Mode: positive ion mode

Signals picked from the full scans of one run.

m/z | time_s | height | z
249.155 | 300 | 6.6e3 | -
295.619 | 300 | 5.8e3 | 2
173.131 | 301 | 1.2e4 | -
188.918 | 301 | 1.1e4 | -
318.879 | 301 | 1.1e4 | -
280.095 | 301 | 6.8e3 | -
273.955 | 301 | 6.6e3 | -
100.112 | 301 | 6.0e3 | -
91.053 | 301 | 5.6e3 | -
105.069 | 301 | 4.3e3 | -
494.285 | 301 | 2.6e4 | 1
488.770 | 301 | 2.6e4 | 1
415.774 | 301 | 2.4e4 | -
321.257 | 301 | 2.3e4 | 1
472.526 | 301 | 2.1e4 | -
488.493 | 301 | 1.8e4 | -
461.307 | 301 | 1.8e4 | 2
782.561 | 301 | 1.6e4 | 1
712.927 | 301 | 1.5e4 | 2
432.520 | 301 | 1.5e4 | -
247.141 | 301 | 1.5e4 | 2
556.251 | 301 | 1.4e4 | 1
618.224 | 301 | 1.3e4 | 1
780.549 | 301 | 1.3e4 | 1
506.278 | 301 | 1.3e4 | 1
307.127 | 301 | 1.3e4 | 2
450.321 | 301 | 1.2e4 | 1
351.179 | 301 | 1.1e4 | 2
921.605 | 301 | 1.1e4 | 1
808.579 | 301 | 8.4e3 | 1
417.310 | 301 | 8.3e3 | -
226.628 | 301 | 7.8e3 | 2
315.622 | 301 | 7.4e3 | -
573.240 | 301 | 7.2e3 | 1
299.138 | 301 | 5.7e3 | 2
704.937 | 301 | 5.6e3 | 2
806.562 | 301 | 5.1e3 | 1
529.293 | 301 | 5.0e3 | -
725.552 | 301 | 4.5e3 | -
635.215 | 301 | 4.4e3 | 1
